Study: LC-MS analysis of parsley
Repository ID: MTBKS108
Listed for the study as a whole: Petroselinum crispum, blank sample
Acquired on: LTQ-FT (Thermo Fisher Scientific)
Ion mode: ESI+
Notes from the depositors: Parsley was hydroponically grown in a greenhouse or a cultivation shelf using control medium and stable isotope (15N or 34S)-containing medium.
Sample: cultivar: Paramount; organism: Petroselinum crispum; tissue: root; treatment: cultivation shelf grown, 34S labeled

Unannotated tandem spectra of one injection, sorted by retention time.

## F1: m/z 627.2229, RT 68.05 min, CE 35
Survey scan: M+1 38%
- 292.3298 <8>
- 395.3098 <7>
- 441.4960 <10>
- 443.3179 <6>
- 444.4091 <26>
- 445.4278 <60>
- 449.5222 <8>
- 460.3301 <6>
- 461.4294 <18>
- 463.1599 <19>
- 481.5311 <25>
- 488.3749 <9>
- 490.3565 <57>
- 499.2100 <19>
- 500.3536 <24>
- 509.2885 <7>
- 530.2872 <9>
- 531.9569 <8>
- 538.3971 <5>
- 539.1826 <8>
- 553.5682 <5>
- 555.2295 <11>
- 565.2757 <24>
- 569.3048 <6>
- 582.7485 <28>
- 591.4479 <17>
- 593.2655 <20>
- 594.4040 <33>
- 595.2496 <8>
- 596.2493 <30>
- 597.5047 <5>
- 599.1988 <10>
- 600.2611 <7>
- 610.3384 <44>
- 611.2780 <100>
- 619.8985 <8>

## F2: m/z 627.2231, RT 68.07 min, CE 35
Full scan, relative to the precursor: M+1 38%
- 233.2251 <6>
- 367.1614 <7>
- 378.4520 <14>
- 443.3378 <68>
- 444.2822 <100>
- 455.2485 <7>
- 461.0042 <32>
- 462.0698 <36>
- 480.2814 <8>
- 481.3124 <15>
- 482.3655 <17>
- 488.9460 <35>
- 489.7886 <47>
- 498.3117 <25>
- 499.2328 <34>
- 522.5152 <12>
- 529.6875 <6>
- 537.5507 <7>
- 540.0628 <6>
- 553.3399 <16>
- 562.3402 <12>
- 565.4023 <16>
- 582.2382 <11>
- 591.6229 <12>
- 592.7682 <17>
- 593.5963 <22>
- 594.4285 <33>
- 596.3835 <16>
- 597.4936 <7>
- 601.1117 <16>
- 606.6410 <8>
- 609.8050 <29>
- 610.5161 <26>
- 611.4382 <8>
- 617.2795 <9>
- 618.9792 <11>

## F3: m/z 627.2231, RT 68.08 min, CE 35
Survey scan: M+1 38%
- 329.3945 <5>
- 338.0857 <6>
- 429.3153 <10>
- 443.2889 <8>
- 444.3788 <21>
- 445.3281 <100>
- 448.9377 <8>
- 456.6548 <5>
- 463.0007 <57>
- 463.7263 <18>
- 467.2908 <4>
- 469.5097 <8>
- 481.1857 <14>
- 482.2086 <4>
- 490.0953 <19>
- 490.7160 <21>
- 497.3663 <5>
- 499.2648 <18>
- 500.5689 <7>
- 505.1002 <5>
- 519.1535 <6>
- 527.6563 <5>
- 552.0963 <6>
- 553.5739 <9>
- 554.5175 <11>
- 565.3105 <8>
- 569.3314 <5>
- 596.5325 <7>
- 597.4465 <4>
- 603.4335 <8>
- 607.3943 <14>
- 609.7557 <9>
- 610.5597 <10>
- 611.3989 <66>
- 619.4890 <5>
- 620.1833 <7>

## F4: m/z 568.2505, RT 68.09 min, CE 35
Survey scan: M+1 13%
- 163.9724 <8>
- 178.9706 <22>
- 181.0984 <14>
- 275.0707 <5>
- 277.1348 <7>
- 290.2402 <7>
- 308.0827 <75>
- 318.3132 <12>
- 325.2817 <5>
- 326.0966 <70>
- 388.2750 <29>
- 403.1966 <22>
- 406.3264 <14>
- 420.7294 <5>
- 421.3590 <37>
- 435.3309 <5>
- 439.2505 <18>
- 463.9046 <5>
- 465.4189 <7>
- 475.3160 <20>
- 478.7953 <5>
- 491.5544 <4>
- 492.3602 <18>
- 493.2593 <20>
- 493.9077 <11>
- 503.2339 <9>
- 512.8508 <5>
- 522.4501 <5>
- 523.3170 <12>
- 530.1956 <16>
- 548.8279 <12>
- 549.6054 <40>
- 550.3959 <100>
- 551.3856 <11>
- 558.5967 <52>
- 559.4785 <5>

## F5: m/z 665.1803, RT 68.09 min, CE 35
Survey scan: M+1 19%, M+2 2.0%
- 273.1989 <11>
- 323.0359 <8>
- 331.2603 <23>
- 364.4430 <9>
- 368.2172 <9>
- 487.0601 <9>
- 489.4399 <8>
- 499.5128 <13>
- 518.2137 <8>
- 520.5173 <11>
- 535.1467 <8>
- 542.1191 <19>
- 552.1979 <12>
- 568.5408 <20>
- 577.0416 <26>
- 577.6950 <12>
- 580.1736 <8>
- 587.6697 <14>
- 593.0846 <16>
- 602.6351 <12>
- 603.6944 <10>
- 604.5838 <9>
- 605.6350 <26>
- 611.0665 <10>
- 612.5284 <10>
- 621.5516 <20>
- 622.2618 <19>
- 627.3198 <12>
- 628.8438 <40>
- 632.5380 <14>
- 635.2355 <22>
- 643.4570 <14>
- 646.4766 <100>
- 647.2955 <87>
- 648.2048 <9>

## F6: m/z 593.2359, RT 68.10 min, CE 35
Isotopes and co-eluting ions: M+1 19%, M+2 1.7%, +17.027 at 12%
- 224.8616 <5>
- 271.2054 <10>
- 272.2348 <5>
- 294.0478 <12>
- 329.3016 <7>
- 370.2245 <5>
- 406.1966 <5>
- 418.4722 <5>
- 423.1804 <12>
- 428.2883 <5>
- 429.2319 <15>
- 446.2515 <11>
- 447.2016 <30>
- 448.3345 <15>
- 464.2692 <6>
- 466.3073 <7>
- 482.3890 <36>
- 529.1755 <4>
- 530.3676 <15>
- 531.3057 <7>
- 540.3071 <5>
- 547.3270 <22>
- 549.3660 <13>
- 557.2910 <24>
- 558.3421 <23>
- 565.4314 <15>
- 574.6567 <14>
- 575.3032 <100>
- 576.3403 <27>

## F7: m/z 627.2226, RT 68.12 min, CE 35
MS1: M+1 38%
- 281.1011 <12>
- 359.0797 <17>
- 378.3127 <8>
- 383.4038 <7>
- 390.4232 <10>
- 443.3290 <8>
- 444.2262 <25>
- 445.3345 <100>
- 449.3539 <8>
- 461.0235 <18>
- 462.2510 <53>
- 463.1821 <41>
- 464.0864 <10>
- 475.0940 <7>
- 482.5267 <8>
- 490.4310 <80>
- 498.2505 <15>
- 499.2254 <28>
- 500.9653 <15>
- 536.5942 <21>
- 541.6268 <16>
- 547.1890 <8>
- 551.8284 <15>
- 552.9337 <7>
- 553.6888 <8>
- 554.3940 <10>
- 555.3250 <11>
- 565.2100 <10>
- 571.4743 <15>
- 577.6172 <11>
- 583.0279 <9>
- 595.5933 <11>
- 597.9334 <16>
- 611.4999 <50>
- 612.2428 <22>
- 619.8187 <19>

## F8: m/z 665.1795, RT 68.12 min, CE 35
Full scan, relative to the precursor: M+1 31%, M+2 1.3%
- 280.2246 <7>
- 335.2365 <6>
- 342.3372 <5>
- 385.6917 <8>
- 389.4570 <14>
- 402.3212 <8>
- 405.1887 <9>
- 407.2661 <19>
- 421.1141 <9>
- 434.1232 <6>
- 491.8240 <11>
- 499.2354 <9>
- 500.0678 <13>
- 505.4611 <6>
- 515.2952 <6>
- 526.8214 <15>
- 545.5775 <14>
- 558.3978 <6>
- 565.7670 <6>
- 568.4591 <6>
- 569.3282 <14>
- 577.5124 <9>
- 589.2883 <7>
- 590.4417 <7>
- 592.0532 <19>
- 601.2191 <10>
- 605.5329 <26>
- 628.4191 <15>
- 633.0301 <6>
- 637.6292 <10>
- 646.4962 <100>
- 647.3416 <69>
- 648.1276 <6>
- 650.2466 <8>
- 655.1722 <7>
- 655.8384 <6>

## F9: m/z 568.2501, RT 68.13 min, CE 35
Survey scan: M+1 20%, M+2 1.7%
- 179.0437 <7>
- 180.9025 <9>
- 272.2305 <5>
- 274.3008 <9>
- 275.1451 <5>
- 277.2998 <5>
- 290.2259 <12>
- 308.1054 <47>
- 318.2683 <11>
- 326.1006 <43>
- 387.8059 <8>
- 388.4553 <24>
- 403.1964 <17>
- 421.2921 <35>
- 438.1069 <7>
- 439.2945 <17>
- 475.3375 <8>
- 492.3538 <10>
- 493.3715 <15>
- 494.0775 <5>
- 494.8264 <10>
- 503.0052 <6>
- 503.8804 <6>
- 505.0652 <6>
- 521.3141 <6>
- 522.4455 <5>
- 529.9576 <5>
- 531.3063 <9>
- 532.4661 <5>
- 546.2917 <4>
- 549.4686 <50>
- 550.2906 <100>
- 550.9519 <7>
- 552.1323 <5>
- 558.4645 <19>
- 559.1984 <21>

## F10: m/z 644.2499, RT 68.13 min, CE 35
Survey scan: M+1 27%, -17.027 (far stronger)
- 236.8630 <12>
- 264.8459 <16>
- 283.0926 <13>
- 285.1087 <11>
- 314.2966 <8>
- 375.8293 <11>
- 398.4499 <17>
- 429.3932 <12>
- 453.5250 <20>
- 454.4468 <14>
- 470.9524 <11>
- 479.1531 <76>
- 480.3212 <30>
- 495.3303 <33>
- 497.0992 <85>
- 508.2591 <15>
- 513.1512 <85>
- 514.3398 <23>
- 515.2111 <100>
- 532.9561 <9>
- 551.3774 <30>
- 553.0069 <31>
- 568.4232 <11>
- 579.6586 <23>
- 584.1700 <18>
- 597.4020 <14>
- 603.3054 <9>
- 609.2050 <11>
- 612.2108 <29>
- 619.2565 <11>
- 624.7946 <12>
- 625.5626 <28>
- 626.2983 <85>
- 627.4654 <12>
- 628.5120 <21>
- 634.1091 <40>

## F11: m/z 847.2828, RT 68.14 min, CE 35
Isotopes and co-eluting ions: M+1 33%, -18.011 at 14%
- 273.8130 <10>
- 489.0434 <19>
- 531.4227 <24>
- 554.5827 <18>
- 594.7753 <14>
- 646.9999 <14>
- 691.2253 <23>
- 697.5417 <15>
- 699.4257 <29>
- 700.1285 <14>
- 718.5040 <19>
- 755.0392 <41>
- 779.2322 <12>
- 803.2831 <20>
- 824.5186 <22>
- 828.5411 <100>
- 829.6215 <58>
- 830.3019 <12>
- 831.3699 <19>

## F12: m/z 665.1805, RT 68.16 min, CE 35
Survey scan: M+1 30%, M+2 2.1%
- 311.1713 <6>
- 329.2825 <8>
- 386.9811 <6>
- 409.1407 <9>
- 414.2432 <9>
- 422.9460 <6>
- 461.8059 <10>
- 485.3223 <6>
- 495.2155 <7>
- 501.2411 <8>
- 514.9273 <14>
- 518.4560 <6>
- 536.5038 <17>
- 546.3759 <16>
- 553.2868 <8>
- 556.5162 <7>
- 565.6285 <11>
- 574.1777 <7>
- 577.2812 <6>
- 589.3900 <8>
- 600.2088 <13>
- 602.5894 <6>
- 608.4719 <13>
- 616.6627 <11>
- 619.0428 <28>
- 620.7804 <6>
- 627.6508 <9>
- 629.9944 <5>
- 632.0604 <17>
- 633.9661 <6>
- 638.5094 <16>
- 642.8830 <14>
- 643.7348 <22>
- 646.1738 <35>
- 647.4520 <100>
- 655.5320 <27>

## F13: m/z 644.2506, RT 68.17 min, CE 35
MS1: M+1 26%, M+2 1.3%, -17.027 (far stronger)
- 255.1776 <23>
- 259.1603 <23>
- 283.2225 <21>
- 331.0535 <20>
- 343.1660 <15>
- 379.1000 <15>
- 383.3602 <36>
- 426.6562 <30>
- 429.1726 <47>
- 446.4316 <18>
- 448.3335 <18>
- 473.1382 <37>
- 477.4030 <56>
- 496.2679 <77>
- 512.3759 <16>
- 513.2556 <33>
- 514.3154 <100>
- 515.4128 <83>
- 527.4946 <30>
- 528.2531 <18>
- 533.9175 <20>
- 539.3893 <22>
- 554.3929 <18>
- 565.0739 <18>
- 568.6433 <47>
- 570.3326 <15>
- 577.1014 <15>
- 579.4747 <70>
- 584.4168 <22>
- 606.8580 <34>
- 608.3654 <30>
- 616.5499 <28>
- 621.9443 <16>
- 626.4062 <90>
- 627.2692 <14>
- 634.8521 <24>

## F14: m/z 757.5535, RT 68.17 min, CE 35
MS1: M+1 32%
- 346.1763 <32>
- 375.2191 <29>
- 386.1868 <66>
- 403.1285 <38>
- 481.1849 <45>
- 527.0820 <52>
- 536.6984 <65>
- 574.8256 <55>
- 582.0841 <42>
- 595.7941 <21>
- 610.4631 <55>
- 615.8034 <31>
- 635.2264 <45>
- 656.0766 <32>
- 659.3538 <42>
- 661.1281 <45>
- 664.9808 <42>
- 667.4487 <76>
- 682.4354 <59>
- 697.1497 <69>
- 698.4292 <62>
- 713.3704 <38>
- 720.3255 <70>
- 735.4689 <59>
- 739.0944 <100>
- 740.1630 <93>
- 741.4824 <49>
- 747.8675 <28>

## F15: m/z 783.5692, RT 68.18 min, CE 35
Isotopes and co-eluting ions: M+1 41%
- 267.2786 <17>
- 344.3256 <29>
- 459.4186 <21>
- 461.0403 <27>
- 503.3871 <23>
- 510.5074 <25>
- 515.0640 <19>
- 521.6573 <21>
- 651.5964 <33>
- 654.1001 <23>
- 698.4898 <15>
- 708.2953 <51>
- 709.2566 <23>
- 716.6468 <31>
- 721.6749 <27>
- 732.4488 <17>
- 739.4410 <29>
- 740.2729 <25>
- 746.7985 <43>
- 751.3401 <54>
- 765.3539 <100>
- 773.9919 <29>
- 774.8754 <35>

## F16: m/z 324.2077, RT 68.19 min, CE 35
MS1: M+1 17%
- 222.1791 <5>
- 268.1337 <100>

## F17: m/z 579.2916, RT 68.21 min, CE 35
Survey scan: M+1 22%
- 171.0539 <5>
- 191.0916 <4>
- 211.0381 <23>
- 217.0035 <15>
- 223.0257 <6>
- 234.2392 <5>
- 237.1483 <7>
- 251.0179 <8>
- 258.1383 <11>
- 326.2217 <6>
- 361.2720 <100>
- 363.3642 <4>
- 382.6603 <6>
- 385.2389 <5>
- 387.3798 <5>
- 404.3583 <4>
- 427.0986 <5>
- 433.2840 <19>
- 450.1476 <83>
- 560.4555 <8>
- 561.3615 <11>
- 562.2953 <35>

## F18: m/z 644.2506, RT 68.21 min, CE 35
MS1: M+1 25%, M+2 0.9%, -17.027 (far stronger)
- 245.0481 <12>
- 265.2999 <19>
- 283.1602 <31>
- 290.8397 <11>
- 323.3089 <15>
- 327.3715 <19>
- 329.3429 <14>
- 339.2833 <14>
- 442.9730 <21>
- 481.2806 <19>
- 490.2343 <11>
- 495.3934 <19>
- 496.4632 <16>
- 497.4007 <40>
- 510.3047 <14>
- 512.1819 <14>
- 513.2429 <20>
- 514.2971 <47>
- 515.2621 <100>
- 534.3443 <14>
- 551.3340 <13>
- 568.7723 <12>
- 569.6658 <30>
- 570.3570 <12>
- 572.5644 <23>
- 579.3378 <30>
- 579.9818 <21>
- 582.9176 <18>
- 602.7485 <13>
- 611.3932 <23>
- 612.4846 <23>
- 625.3897 <27>
- 626.3153 <62>
- 628.2936 <26>
- 634.7647 <23>
- 635.3808 <71>

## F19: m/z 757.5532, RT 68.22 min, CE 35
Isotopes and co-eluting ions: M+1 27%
- 318.1121 <21>
- 377.7158 <30>
- 384.9763 <21>
- 402.3096 <28>
- 412.9191 <15>
- 439.2748 <15>
- 499.6005 <40>
- 541.8990 <31>
- 576.2479 <60>
- 596.3409 <15>
- 610.3949 <18>
- 626.3643 <13>
- 660.3994 <18>
- 670.5582 <13>
- 690.7399 <58>
- 691.3954 <62>
- 692.8593 <22>
- 701.1503 <24>
- 711.2513 <17>
- 721.6711 <43>
- 725.4603 <53>
- 730.6793 <34>
- 731.8757 <21>
- 739.0460 <100>
- 739.8471 <17>
- 741.1748 <32>

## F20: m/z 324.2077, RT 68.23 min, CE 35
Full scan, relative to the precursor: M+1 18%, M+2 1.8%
- 268.1313 <100>

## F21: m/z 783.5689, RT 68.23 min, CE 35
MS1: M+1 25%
- 327.3047 <27>
- 503.5742 <100>
- 564.4277 <27>
- 591.3289 <35>
- 603.8707 <22>
- 613.2748 <25>
- 622.3102 <25>
- 665.4667 <43>
- 683.1374 <51>
- 708.2925 <35>
- 718.9568 <19>
- 722.6760 <33>
- 737.3087 <46>
- 747.6261 <27>
- 749.1292 <33>
- 751.3736 <76>
- 755.6406 <81>
- 765.4783 <97>
- 767.0455 <51>
- 774.0151 <43>

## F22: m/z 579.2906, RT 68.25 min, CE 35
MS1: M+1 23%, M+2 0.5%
- 170.9570 <6>
- 197.1029 <5>
- 209.1435 <6>
- 211.1163 <16>
- 217.0793 <18>
- 223.0431 <5>
- 225.0924 <4>
- 237.1426 <7>
- 251.1728 <5>
- 258.1467 <6>
- 265.2496 <5>
- 298.1284 <10>
- 300.1371 <8>
- 312.1110 <6>
- 361.1720 <100>
- 368.2453 <4>
- 382.2659 <4>
- 385.1384 <12>
- 387.2731 <7>
- 404.1935 <7>
- 411.1862 <10>
- 427.2441 <5>
- 433.2770 <31>
- 450.2348 <92>
- 533.1993 <5>
- 534.2973 <5>
- 543.3463 <4>
- 560.2798 <6>
- 561.4549 <25>
- 562.4188 <42>

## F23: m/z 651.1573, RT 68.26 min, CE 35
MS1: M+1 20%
- 271.0541 <100>
- 475.1716 <6>
- 519.1002 <71>
- 530.3041 <9>
- 565.2455 <7>

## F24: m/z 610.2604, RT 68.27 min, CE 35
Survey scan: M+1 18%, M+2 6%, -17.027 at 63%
- 463.2914 <7>
- 517.2082 <4>
- 535.3337 <100>
- 564.3455 <10>
- 592.3791 <20>

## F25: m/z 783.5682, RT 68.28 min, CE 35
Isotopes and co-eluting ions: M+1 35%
- 452.8101 <31>
- 487.4332 <35>
- 505.7013 <37>
- 521.2641 <28>
- 610.2695 <87>
- 635.0874 <41>
- 649.3146 <35>
- 654.3493 <37>
- 670.2496 <34>
- 694.7310 <28>
- 697.2064 <86>
- 708.2093 <78>
- 711.2964 <25>
- 713.4094 <44>
- 721.7501 <100>
- 723.5817 <19>
- 737.9244 <50>
- 743.3658 <65>
- 745.9594 <43>
- 747.2924 <87>
- 750.3962 <34>
- 756.1459 <37>
- 765.5085 <40>

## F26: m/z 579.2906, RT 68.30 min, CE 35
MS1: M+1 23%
- 171.1353 <5>
- 177.1496 <4>
- 209.1703 <4>
- 211.1127 <22>
- 217.1226 <14>
- 223.1101 <4>
- 237.1447 <6>
- 251.0549 <8>
- 258.0488 <12>
- 265.2160 <5>
- 279.2867 <5>
- 298.1594 <4>
- 300.1889 <13>
- 312.1268 <5>
- 326.1887 <6>
- 360.1824 <5>
- 361.2278 <100>
- 363.3418 <4>
- 368.2112 <5>
- 382.2882 <6>
- 385.3326 <22>
- 387.3181 <7>
- 394.1783 <8>
- 404.0548 <5>
- 409.9307 <7>
- 411.1421 <10>
- 427.3209 <8>
- 433.3234 <38>
- 450.3727 <81>
- 519.3054 <6>
- 533.6235 <4>
- 534.4783 <8>
- 544.3958 <7>
- 560.3819 <5>
- 561.5189 <22>
- 562.4258 <59>

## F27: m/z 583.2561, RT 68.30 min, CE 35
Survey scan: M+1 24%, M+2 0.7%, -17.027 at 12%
- 269.2449 <6>
- 297.1539 <100>
- 299.2859 <10>
- 509.1170 <13>
- 539.4325 <5>
- 565.3428 <24>

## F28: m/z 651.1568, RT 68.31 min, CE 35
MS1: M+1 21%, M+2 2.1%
- 271.0769 <100>
- 519.1981 <63>
- 530.3942 <5>
- 565.0934 <7>
- 632.5477 <4>
- 633.3552 <5>

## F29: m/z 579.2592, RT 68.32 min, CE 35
- 171.0097 <6>
- 197.0070 <5>
- 209.0379 <4>
- 211.1004 <19>
- 217.1069 <18>
- 225.0967 <6>
- 237.1267 <8>
- 251.1682 <10>
- 258.1488 <11>
- 279.1141 <5>
- 281.1481 <6>
- 298.2117 <4>
- 300.1518 <14>
- 312.1712 <6>
- 326.2153 <5>
- 327.1973 <5>
- 361.1971 <100>
- 366.1334 <6>
- 368.2559 <11>
- 385.2729 <15>
- 387.2863 <9>
- 394.2660 <5>
- 404.2801 <11>
- 410.2029 <8>
- 411.1888 <18>
- 415.2745 <8>
- 427.2550 <7>
- 433.2529 <48>
- 449.6898 <14>
- 450.3659 <87>
- 519.2043 <8>
- 534.2951 <8>
- 544.3527 <5>
- 560.2740 <8>
- 561.2976 <25>
- 562.3635 <85>

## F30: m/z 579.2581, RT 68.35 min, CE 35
- 211.0699 <13>
- 217.0489 <13>
- 237.2030 <6>
- 251.1460 <4>
- 258.2033 <8>
- 281.1691 <7>
- 298.1543 <9>
- 300.1481 <20>
- 312.1577 <5>
- 326.1315 <4>
- 361.1776 <83>
- 364.1971 <4>
- 366.2852 <6>
- 368.1608 <10>
- 385.2319 <28>
- 392.1581 <7>
- 394.1006 <9>
- 404.3006 <13>
- 410.1757 <8>
- 411.2590 <14>
- 427.1954 <10>
- 433.2355 <56>
- 449.2198 <7>
- 450.2529 <73>
- 516.2755 <5>
- 519.3486 <9>
- 533.3165 <6>
- 534.3887 <11>
- 544.3537 <5>
- 560.3442 <6>
- 561.4323 <28>
- 562.3875 <100>

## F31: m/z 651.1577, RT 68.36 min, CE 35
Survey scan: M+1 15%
- 271.0636 <100>
- 519.1925 <66>
- 565.2173 <8>

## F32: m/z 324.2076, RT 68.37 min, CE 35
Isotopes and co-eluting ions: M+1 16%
- 212.0979 <4>
- 268.0982 <100>

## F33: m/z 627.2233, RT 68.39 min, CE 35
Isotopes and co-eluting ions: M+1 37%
- 253.1679 <7>
- 443.2759 <72>
- 461.2540 <36>
- 479.2938 <100>
- 480.4316 <31>
- 487.9424 <6>
- 488.7090 <35>
- 497.2328 <43>
- 498.2123 <19>
- 551.2878 <5>
- 562.7879 <6>
- 581.4081 <4>
- 593.4473 <8>
- 608.4500 <6>
- 609.4734 <11>

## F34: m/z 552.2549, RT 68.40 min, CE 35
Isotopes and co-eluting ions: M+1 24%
- 274.0504 <44>
- 279.1883 <100>
- 310.0624 <5>
- 372.3240 <7>
- 405.2668 <78>
- 423.1641 <29>
- 477.2451 <17>
- 533.4379 <6>
- 534.3555 <15>

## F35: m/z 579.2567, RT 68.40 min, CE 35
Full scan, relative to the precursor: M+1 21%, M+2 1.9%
- 211.1440 <7>
- 217.1026 <8>
- 251.1401 <6>
- 281.1935 <6>
- 298.1840 <7>
- 300.1547 <20>
- 312.2599 <4>
- 348.2472 <4>
- 356.1955 <7>
- 361.1874 <47>
- 364.2465 <10>
- 366.1272 <7>
- 367.4178 <5>
- 368.2390 <13>
- 374.1331 <5>
- 385.1285 <23>
- 387.2627 <4>
- 392.2812 <5>
- 394.2093 <7>
- 404.2565 <15>
- 409.4600 <5>
- 410.2062 <9>
- 411.2004 <14>
- 415.2361 <7>
- 427.2773 <11>
- 433.3266 <63>
- 450.2027 <49>
- 516.3138 <4>
- 519.1976 <11>
- 520.3002 <5>
- 533.3077 <7>
- 534.3206 <10>
- 544.3862 <6>
- 560.3495 <5>
- 561.4326 <29>
- 562.3726 <100>

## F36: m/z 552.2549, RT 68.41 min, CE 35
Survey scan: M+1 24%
- 199.0842 <4>
- 274.1840 <54>
- 279.1664 <100>
- 280.1438 <12>
- 310.1727 <8>
- 372.2551 <6>
- 405.2288 <68>
- 406.2849 <15>
- 423.0730 <34>
- 477.4093 <14>
- 534.3436 <6>
- 535.4336 <5>

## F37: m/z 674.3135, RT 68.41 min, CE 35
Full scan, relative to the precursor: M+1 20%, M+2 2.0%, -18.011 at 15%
- 495.2274 <10>
- 513.3058 <37>
- 599.4870 <5>
- 624.4228 <5>
- 641.7761 <13>
- 642.3863 <100>
- 656.0403 <7>

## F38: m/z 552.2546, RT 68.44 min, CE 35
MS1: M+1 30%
- 274.1848 <42>
- 279.1583 <100>
- 310.1691 <5>
- 405.2597 <54>
- 423.1855 <19>
- 477.2928 <14>
- 534.4412 <7>

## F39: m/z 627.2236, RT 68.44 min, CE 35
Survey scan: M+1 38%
- 443.3097 <69>
- 461.0954 <46>
- 479.3246 <100>
- 480.2620 <22>
- 488.3824 <32>
- 489.0610 <14>
- 492.3563 <4>
- 497.2047 <50>
- 498.4578 <12>
- 525.2510 <5>
- 551.3145 <21>
- 552.3415 <5>
- 581.5505 <5>
- 593.4412 <9>
- 608.4354 <20>
- 609.4059 <18>

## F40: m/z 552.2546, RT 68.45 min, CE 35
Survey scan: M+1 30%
- 199.1404 <5>
- 274.1017 <52>
- 279.1617 <100>
- 310.1901 <5>
- 405.2593 <53>
- 423.0430 <32>
- 477.3831 <12>
- 534.2715 <5>
